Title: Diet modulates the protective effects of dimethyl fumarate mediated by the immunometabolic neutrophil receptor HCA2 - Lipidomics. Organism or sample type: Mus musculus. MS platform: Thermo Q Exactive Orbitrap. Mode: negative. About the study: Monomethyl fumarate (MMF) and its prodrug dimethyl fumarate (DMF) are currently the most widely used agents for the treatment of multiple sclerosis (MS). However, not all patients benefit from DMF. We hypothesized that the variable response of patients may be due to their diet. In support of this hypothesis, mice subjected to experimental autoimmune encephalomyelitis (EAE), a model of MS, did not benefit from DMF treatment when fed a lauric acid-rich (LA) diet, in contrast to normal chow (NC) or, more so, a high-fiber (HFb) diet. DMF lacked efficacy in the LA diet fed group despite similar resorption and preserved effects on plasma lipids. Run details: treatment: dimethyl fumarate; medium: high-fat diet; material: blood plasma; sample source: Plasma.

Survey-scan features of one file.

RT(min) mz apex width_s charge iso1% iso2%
9.34 1722.111 7.4e5 14 1 89 -
9.34 1696.099 4.5e5 28 1 102 52
9.34 825.613 4.2e5 13 - - -
9.34 361.163 4.1e5 21 - - -
9.34 2307.654 3.1e5 15 1 81 -
9.34 818.543 2.8e5 28 - - -
9.40 767.535 6.4e5 17 - - -
9.40 1590.065 5.9e5 10 - - -
9.40 701.560 4.6e5 13 - - -
9.40 1750.131 2.3e5 13 - - -
9.40 1746.110 2.2e5 13 - - -
9.40 2461.686 1.7e5 31 1 129 -
9.45 933.580 8.3e5 17 1 57 -
9.45 1649.164 7.5e5 17 1 91 -
9.45 1623.149 7.3e5 10 1 109 -
9.45 988.552 5.7e5 13 1 66 -
9.45 1572.097 4.3e5 13 1 97 -
9.45 1705.142 4.1e5 41 - - -
9.45 1648.157 4.0e5 28 - - -
9.45 1598.134 2.1e5 37 - - -
9.50 1728.141 8.1e5 17 1 83 65
9.50 807.538 6.9e5 31 - - -
9.50 2468.720 4.4e5 14 1 112 -
9.50 2458.737 3.3e5 21 - - -
9.50 2456.721 2.4e5 21 - - -
9.56 2390.751 8.3e5 14 1 91 57
9.56 896.600 5.8e5 14 1 41 -
9.56 2421.721 5.0e5 17 1 154 86
9.56 842.547 4.7e5 28 1 62 -
9.56 1604.172 4.3e5 14 - - -
9.56 1667.113 3.0e5 28 1 90 -
9.56 2443.715 2.7e5 17 1 199 -
9.56 2531.682 2.5e5 34 1 82 -
9.56 2474.709 2.4e5 21 - - -
9.56 2511.699 2.2e5 17 1 110 -
9.56 2450.703 2.2e5 14 1 199 -
9.56 2485.708 2.1e5 18 1 95 80
9.56 2495.735 1.5e5 24 - - -
9.62 2555.672 8.0e5 14 1 137 92
9.62 2601.653 5.9e5 21 1 165 -
9.62 2568.682 5.0e5 21 1 99 -
9.62 1704.142 4.5e5 44 - - -
9.62 985.471 4.1e5 15 - - -
9.62 2553.673 3.8e5 14 - - -
9.62 911.564 3.5e5 14 - - -
9.62 730.541 3.5e5 18 - - -
9.62 2577.655 3.5e5 15 1 150 -
9.62 2542.693 2.2e5 21 - - -
9.62 2620.657 2.0e5 18 - - -
9.62 2538.719 1.5e5 24 - - -
9.69 1737.113 5.3e5 21 1 114 67
9.69 1862.071 4.0e5 18 - - -
9.69 1628.077 3.8e5 17 - - -
9.69 1829.100 3.7e5 18 1 87 -
9.69 1731.155 3.2e5 34 1 49 -
9.69 1631.197 3.1e5 18 1 128 -
9.69 2594.692 3.0e5 14 - - -
9.69 967.553 2.8e5 18 - - -
9.69 2544.681 2.6e5 21 1 152 -
9.69 2614.671 2.3e5 18 - - -
9.69 2471.731 2.3e5 21 1 110 -
9.69 1864.078 2.0e5 15 - - -
9.69 2639.677 1.9e5 24 - - -
9.69 1765.131 1.5e5 14 - - -
9.69 2521.691 1.4e5 21 - - -
9.74 1787.129 5.7e5 10 1 102 68
9.74 899.566 4.0e5 13 1 63 -
9.74 1089.515 3.0e5 19 1 45 -
9.74 808.512 2.9e5 16 - - -
9.74 2572.692 2.5e5 21 - - -
9.74 736.551 2.2e5 16 - - -
9.74 1806.104 2.0e5 24 - - -
9.74 922.622 1.3e5 16 - - -
9.74 560.477 1.1e5 20 - - -
9.80 1692.182 5.1e5 13 - - -
9.80 1749.113 4.6e5 13 1 77 40
9.80 1624.147 3.8e5 13 1 85 -
9.80 1014.568 3.5e5 23 - - -
9.80 1683.141 2.8e5 44 - - -
9.80 1743.165 1.9e5 16 1 67 -
9.80 1680.140 1.4e5 19 - - -
9.85 1635.210 3.8e5 9 - - -
9.85 1647.219 3.4e5 9 - - -
9.85 1657.128 3.3e5 13 1 97 -
9.85 1748.110 2.7e5 13 - - -
9.85 1646.129 2.6e5 24 - - -
9.85 1725.113 2.6e5 16 1 85 -
9.85 1715.198 2.1e5 12 - - -
9.85 1713.104 1.5e5 12 - - -
9.85 933.633 1.2e5 12 - - -
9.90 976.552 6.8e5 12 1 54 -
9.90 997.525 5.3e5 12 1 54 -
9.90 1055.593 5.2e5 16 1 49 -
9.90 1599.136 9.7e4 13 - - -
9.96 777.540 8.4e5 13 - - -
9.96 708.547 4.2e5 13 - - -
9.96 1056.540 1.7e5 19 - - -
9.96 894.547 1.7e5 43 1 51 -
9.96 1571.150 1.7e5 17 - - -
9.96 871.549 1.6e5 29 - - -
9.96 962.535 8.9e4 13 - - -
10.00 968.487 4.7e5 13 - - -
10.00 972.597 2.0e5 20 - - -
10.00 938.534 1.9e5 23 1 48 -
10.00 1006.524 1.1e5 23 - - -
10.00 702.545 1.0e5 20 - - -
10.07 726.546 5.1e5 16 - - -
10.07 930.624 2.5e5 14 - - -
10.07 1574.119 1.7e5 17 - - -
10.12 952.552 7.7e5 18 1 48 -
10.12 948.556 7.4e5 14 1 54 -
10.12 858.528 5.4e5 14 1 58 -
10.12 1584.164 4.5e5 14 - - -
10.12 1016.543 4.2e5 14 1 53 -
10.12 1020.539 3.5e5 18 - - -
10.12 1596.158 3.2e5 18 1 102 67
10.12 1674.168 2.8e5 11 - - -
10.12 797.537 2.2e5 14 - - -
10.12 926.517 1.8e5 14 - - -
10.12 826.598 1.8e5 14 - - -
10.12 1088.526 1.8e5 14 - - -
10.12 1725.132 1.2e5 27 - - -
10.12 1631.099 7.3e4 14 - - -
10.18 974.573 8.1e5 14 1 58 -
10.18 1058.556 5.8e5 14 - - -
10.18 1622.173 5.8e5 24 1 101 -
10.18 1626.173 5.4e5 14 1 85 -
10.18 964.552 4.7e5 37 1 58 16
10.18 762.567 4.4e5 33 1 47 -
10.18 1665.184 4.1e5 21 - - -
10.18 1691.168 3.7e5 14 - - -
10.18 1042.560 3.5e5 14 - - -
10.18 1532.106 3.2e5 14 1 86 50
10.18 1762.147 2.5e5 19 1 83 -
10.18 1600.159 2.5e5 16 1 84 -
10.18 1126.541 2.4e5 14 - - -
10.18 1032.539 2.4e5 30 1 61 -
10.18 898.572 2.0e5 33 - - -
10.18 1517.115 1.9e5 20 1 56 -
10.18 1853.158 1.7e5 14 - - -
10.18 794.536 1.6e5 26 - - -
10.18 911.583 1.6e5 14 - - -
10.18 1830.143 1.5e5 23 - - -
10.18 1060.564 1.4e5 14 - - -
10.18 1811.150 1.0e5 26 1 76 -
10.18 1723.128 9.3e4 20 - - -
10.23 293.176 4.7e5 19 - - -
10.23 832.551 3.4e5 16 1 54 -
10.23 783.573 1.1e5 19 - - -
10.30 1756.170 5.4e5 20 1 101 48
10.30 1672.193 5.2e5 16 1 110 -
10.30 1662.167 4.1e5 20 1 124 -
10.30 816.519 4.0e5 26 1 36 -
10.30 1651.182 3.8e5 19 1 62 38
10.30 1741.183 3.5e5 19 - - -
10.30 1825.161 3.4e5 12 1 74 59
10.30 1646.176 3.1e5 10 1 112 -
10.30 1730.160 3.0e5 12 1 88 93
10.30 1799.148 1.9e5 14 1 105 -
10.30 1637.173 1.3e5 14 - - -
10.30 1842.130 1.3e5 27 - - -
10.30 2555.713 1.0e5 16 - - -
10.35 1677.182 5.6e5 14 1 90 49
10.35 868.565 5.6e5 18 - - -
10.35 1716.187 4.0e5 16 - - -
10.35 906.621 3.5e5 24 - - -
10.35 1721.159 3.3e5 14 1 106 -
10.35 960.595 3.1e5 14 - - -
10.35 895.582 3.1e5 14 - - -
10.35 1814.146 1.9e5 19 - - -
10.39 728.561 7.2e5 21 1 41 -
10.39 1748.129 6.6e5 10 1 84 -
10.39 844.594 6.3e5 27 1 26 -
10.39 536.505 6.2e5 14 - - -
10.39 914.536 6.1e5 14 - - -
10.39 2447.743 4.4e5 10 1 61 -
10.39 2515.729 4.0e5 10 1 59 -
10.39 2445.742 3.9e5 14 - - -
10.39 1745.168 3.6e5 14 1 94 55
10.39 955.555 3.4e5 17 - - -
10.39 1816.117 2.9e5 14 1 94 -
10.39 2582.715 2.6e5 20 - - -
10.39 1577.149 2.5e5 14 - - -
10.39 979.560 2.3e5 17 - - -
10.39 2512.749 1.7e5 17 - - -
10.39 543.443 1.2e5 18 - - -
10.46 892.535 7.1e5 12 - - -
10.46 1588.150 6.7e5 14 1 77 -
10.46 801.615 4.6e5 14 - - -
10.46 792.579 4.6e5 14 - - -
10.46 1558.111 3.5e5 17 1 77 -
10.46 1774.143 3.0e5 31 1 124 81
10.46 2345.702 2.5e5 18 1 124 -
10.46 1646.147 2.4e5 19 1 150 -
10.46 1599.175 2.0e5 38 - - -
10.46 2416.717 1.8e5 21 - - -
10.46 2471.744 1.6e5 21 1 107 -
10.46 1572.159 1.6e5 18 1 89 -
10.52 2397.730 6.4e5 11 1 104 -
10.52 2365.698 3.9e5 11 1 140 -
